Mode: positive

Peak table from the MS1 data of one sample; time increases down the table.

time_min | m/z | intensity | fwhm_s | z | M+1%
16.48 | 507.418 | 2.0e1 | 3 | - | -
16.48 | 484.449 | 1.9e1 | 4 | - | -
16.48 | 182.965 | 1.3e1 | 6 | - | -
16.48 | 500.476 | 1.3e1 | 3 | - | -
16.49 | 568.538 | 7.8e1 | 12 | 1 | 37
16.49 | 644.566 | 5.3e1 | 7 | - | -
16.49 | 540.508 | 5.2e1 | 18 | - | -
16.49 | 677.601 | 4.0e1 | 3 | - | -
16.49 | 567.524 | 4.0e1 | 10 | - | -
16.49 | 657.545 | 3.7e1 | 9 | - | -
16.49 | 560.475 | 3.3e1 | 3 | - | -
16.49 | 712.596 | 3.1e1 | 8 | - | -
16.49 | 129.990 | 3.1e1 | 16 | - | -
16.49 | 542.516 | 2.7e1 | 4 | - | -
16.49 | 705.635 | 2.1e1 | 5 | - | -
16.50 | 689.610 | 2.7e1 | 6 | - | -
16.50 | 707.446 | 1.8e1 | 3 | - | -
16.50 | 516.402 | 1.6e1 | 6 | - | -
16.50 | 639.132 | 1.4e1 | 5 | - | -
16.51 | 720.637 | 3.5e1 | 6 | - | -
16.51 | 413.239 | 3.1e1 | 3 | - | -
16.51 | 427.278 | 2.8e1 | 3 | - | -
16.51 | 545.431 | 2.1e1 | 7 | - | -
16.51 | 554.372 | 1.9e1 | 3 | - | -
16.51 | 530.425 | 1.6e1 | 4 | - | -
16.52 | 676.601 | 5.0e1 | 6 | - | -
16.52 | 603.520 | 4.0e1 | 10 | - | -
16.52 | 730.626 | 3.4e1 | 6 | - | -
16.52 | 537.470 | 3.2e1 | 7 | - | -
16.52 | 215.125 | 2.5e1 | 4 | - | -
16.52 | 492.410 | 1.3e1 | 6 | - | -
16.52 | 564.499 | 7.1e1 | 9 | - | -
16.52 | 633.553 | 4.7e1 | 5 | - | -
16.52 | 510.459 | 3.7e1 | 8 | - | -
16.52 | 614.495 | 3.7e1 | 3 | - | -
16.52 | 397.287 | 1.5e1 | 7 | - | -
16.52 | 637.456 | 1.4e1 | 5 | - | -
16.53 | 634.568 | 7.8e1 | 8 | - | -
16.53 | 568.527 | 7.5e1 | 5 | - | -
16.53 | 265.953 | 5.2e1 | 3 | - | -
16.53 | 325.316 | 4.3e1 | 3 | - | -
16.53 | 645.562 | 4.2e1 | 6 | - | -
16.53 | 570.565 | 2.6e1 | 7 | - | -
16.54 | 562.487 | 6.1e1 | 34 | - | -
16.54 | 652.612 | 6.0e1 | 6 | - | -
16.54 | 111.021 | 5.6e1 | 9 | - | -
16.54 | 571.432 | 2.1e1 | 5 | - | -
16.54 | 599.440 | 2.1e1 | 5 | - | -
16.54 | 518.436 | 1.6e1 | 5 | - | -
16.55 | 552.513 | 6.9e1 | 4 | - | -
16.55 | 596.560 | 6.0e1 | 5 | - | -
16.55 | 574.484 | 4.8e1 | 12 | - | -
16.55 | 623.581 | 4.6e1 | 4 | - | -
16.55 | 532.433 | 3.1e1 | 3 | - | -
16.55 | 730.643 | 2.5e1 | 7 | - | -
16.55 | 184.981 | 2.3e1 | 4 | - | -
16.55 | 691.647 | 1.9e1 | 7 | - | -
16.56 | 617.403 | 6.6e1 | 4 | - | -
16.56 | 618.549 | 5.9e1 | 4 | - | -
16.56 | 674.589 | 5.3e1 | 11 | - | -
16.56 | 609.559 | 4.8e1 | 10 | - | -
16.56 | 670.593 | 4.0e1 | 5 | - | -
16.56 | 600.499 | 3.8e1 | 9 | - | -
16.56 | 182.185 | 2.8e1 | 5 | - | -
16.56 | 527.488 | 2.4e1 | 7 | - | -
16.56 | 304.958 | 1.8e1 | 6 | - | -
16.57 | 578.522 | 7.6e1 | 3 | - | -
16.57 | 534.460 | 3.6e1 | 13 | - | -
16.57 | 617.538 | 3.4e1 | 3 | - | -
16.57 | 640.526 | 3.3e1 | 5 | - | -
16.57 | 710.638 | 3.2e1 | 3 | - | -
16.57 | 586.483 | 2.6e1 | 4 | - | -
16.57 | 504.414 | 1.5e1 | 4 | - | -
16.57 | 621.565 | 5.3e1 | 9 | - | -
16.57 | 633.566 | 4.3e1 | 8 | - | -
16.57 | 663.610 | 3.3e1 | 4 | - | -
16.57 | 626.590 | 3.1e1 | 6 | - | -
16.57 | 535.464 | 2.8e1 | 15 | - | -
16.57 | 555.515 | 2.7e1 | 10 | - | -
16.57 | 569.448 | 2.5e1 | 4 | - | -
16.57 | 728.630 | 2.3e1 | 5 | - | -
16.57 | 712.609 | 2.3e1 | 5 | - | -
16.57 | 102.089 | 2.0e1 | 5 | - | -
16.57 | 544.451 | 2.0e1 | 5 | - | -
16.57 | 466.383 | 1.3e1 | 5 | - | -
16.58 | 690.613 | 5.2e1 | 7 | - | -
16.58 | 692.640 | 4.7e1 | 8 | - | -
16.58 | 652.624 | 4.6e1 | 5 | - | -
16.58 | 651.595 | 4.4e1 | 11 | - | -
16.58 | 655.531 | 3.0e1 | 17 | - | -
16.58 | 215.117 | 3.0e1 | 13 | - | -
16.58 | 569.546 | 2.5e1 | 6 | - | -
16.59 | 607.547 | 4.8e1 | 8 | - | -
16.59 | 591.513 | 4.2e1 | 3 | - | -
16.59 | 575.487 | 3.9e1 | 5 | - | -
16.59 | 700.613 | 3.2e1 | 6 | - | -
16.59 | 695.577 | 2.6e1 | 4 | - | -
16.59 | 338.322 | 2.2e1 | 5 | - | -
16.59 | 103.959 | 2.2e1 | 15 | - | -
16.59 | 186.146 | 1.8e1 | 6 | - | -
16.59 | 750.676 | 1.6e1 | 6 | - | -
16.60 | 524.467 | 6.6e1 | 6 | - | -
16.60 | 593.535 | 5.4e1 | 9 | - | -
16.60 | 673.587 | 3.5e1 | 5 | - | -
16.60 | 657.550 | 3.2e1 | 3 | - | -
16.60 | 684.576 | 3.1e1 | 5 | - | -
16.60 | 496.445 | 2.5e1 | 10 | - | -
16.61 | 672.589 | 4.7e1 | 3 | - | -
16.61 | 631.542 | 4.3e1 | 4 | - | -
16.61 | 508.444 | 3.6e1 | 12 | - | -
16.61 | 546.452 | 3.4e1 | 11 | - | -
16.61 | 665.624 | 2.3e1 | 4 | - | -
16.61 | 518.422 | 1.7e1 | 8 | - | -
16.61 | 505.398 | 1.4e1 | 4 | - | -
16.62 | 554.526 | 5.0e1 | 5 | - | -
16.62 | 574.487 | 4.5e1 | 4 | - | -
16.62 | 226.946 | 4.4e1 | 18 | - | -
16.62 | 528.504 | 3.0e1 | 7 | - | -
16.62 | 625.585 | 3.0e1 | 7 | - | -
16.62 | 506.431 | 2.8e1 | 12 | - | -
16.62 | 716.626 | 2.7e1 | 4 | - | -
16.62 | 715.593 | 1.9e1 | 3 | - | -
16.63 | 603.499 | 4.3e1 | 7 | - | -
16.63 | 537.472 | 3.2e1 | 4 | - | -
16.63 | 587.480 | 3.1e1 | 13 | - | -
16.63 | 427.274 | 1.8e1 | 4 | - | -
16.63 | 646.562 | 6.5e1 | 13 | - | -
16.63 | 596.566 | 6.2e1 | 5 | - | -
16.63 | 664.620 | 5.2e1 | 4 | - | -
16.63 | 579.518 | 4.7e1 | 4 | - | -
16.63 | 656.540 | 4.1e1 | 5 | - | -
16.63 | 513.489 | 1.5e1 | 4 | - | -
16.64 | 636.586 | 7.1e1 | 5 | - | -
16.64 | 538.481 | 5.4e1 | 4 | - | -
16.64 | 229.137 | 3.1e1 | 6 | - | -
16.64 | 102.088 | 2.9e1 | 3 | - | -
16.65 | 279.147 | 6.8e1 | 3 | - | -
16.65 | 588.498 | 5.1e1 | 8 | - | -
16.65 | 658.572 | 4.4e1 | 6 | - | -
16.65 | 129.991 | 3.3e1 | 13 | - | -
16.65 | 429.219 | 2.8e1 | 4 | - | -
16.65 | 182.192 | 2.5e1 | 3 | - | -
16.65 | 261.136 | 2.1e1 | 4 | - | -
16.66 | 608.553 | 7.6e1 | 4 | - | -
16.66 | 568.533 | 6.5e1 | 12 | 1 | 52
16.66 | 598.551 | 3.1e1 | 4 | - | -
16.66 | 338.315 | 2.4e1 | 5 | - | -
16.66 | 705.629 | 2.4e1 | 4 | - | -
16.66 | 719.659 | 1.6e1 | 3 | - | -
16.67 | 649.583 | 3.8e1 | 5 | - | -
16.67 | 693.659 | 2.4e1 | 4 | - | -
16.67 | 511.468 | 1.6e1 | 4 | - | -
16.68 | 582.546 | 7.1e1 | 8 | - | -
16.68 | 371.293 | 3.9e1 | 3 | - | -
16.68 | 680.633 | 3.9e1 | 4 | - | -
16.68 | 736.656 | 2.7e1 | 8 | - | -
16.68 | 565.506 | 4.4e1 | 10 | - | -
16.68 | 659.565 | 4.1e1 | 11 | - | -
16.68 | 611.574 | 3.0e1 | 5 | - | -
16.68 | 583.438 | 1.4e1 | 3 | - | -
16.68 | 112.022 | 1.2e1 | 5 | - | -
16.69 | 554.524 | 4.6e1 | 3 | - | -
16.69 | 635.569 | 4.6e1 | 15 | - | -
16.69 | 146.982 | 3.5e1 | 18 | - | -
16.69 | 615.498 | 2.5e1 | 4 | - | -
16.69 | 442.284 | 1.4e1 | 5 | - | -
16.70 | 702.622 | 5.3e1 | 18 | - | -
16.70 | 639.496 | 1.6e1 | 2 | - | -
16.71 | 610.565 | 6.1e1 | 4 | - | -
16.71 | 645.556 | 4.4e1 | 12 | - | -
16.71 | 567.512 | 3.3e1 | 4 | - | -
16.71 | 182.186 | 2.5e1 | 6 | - | -
16.71 | 485.302 | 2.2e1 | 5 | - | -
16.71 | 494.428 | 1.8e1 | 5 | - | -
16.71 | 301.128 | 1.4e1 | 3 | - | -
16.72 | 688.616 | 5.2e1 | 14 | - | -
16.72 | 647.564 | 4.5e1 | 11 | - | -
16.72 | 617.523 | 4.3e1 | 9 | - | -
16.72 | 605.537 | 4.2e1 | 5 | - | -
16.72 | 589.500 | 4.1e1 | 14 | - | -
16.72 | 677.612 | 3.7e1 | 5 | - | -
16.72 | 441.277 | 3.2e1 | 5 | - | -
16.72 | 673.580 | 2.8e1 | 4 | - | -
16.72 | 362.907 | 1.7e1 | 5 | - | -
16.73 | 636.583 | 7.9e1 | 6 | 1 | 55
16.73 | 616.531 | 6.0e1 | 23 | - | -
16.73 | 144.981 | 5.8e1 | 3 | - | -
16.73 | 644.553 | 5.3e1 | 6 | - | -
16.73 | 548.478 | 4.4e1 | 7 | - | -
16.73 | 561.461 | 3.1e1 | 4 | - | -
16.73 | 537.481 | 2.7e1 | 10 | - | -
16.73 | 556.531 | 2.6e1 | 7 | - | -
16.73 | 182.190 | 2.5e1 | 5 | - | -
16.73 | 729.621 | 1.6e1 | 3 | - | -
16.73 | 466.373 | 1.6e1 | 5 | - | -
16.74 | 678.604 | 5.2e1 | 6 | - | -
16.74 | 602.516 | 4.8e1 | 6 | - | -
16.74 | 686.576 | 4.6e1 | 6 | - | -
16.74 | 629.545 | 3.4e1 | 4 | - | -
16.74 | 598.478 | 3.2e1 | 4 | - | -
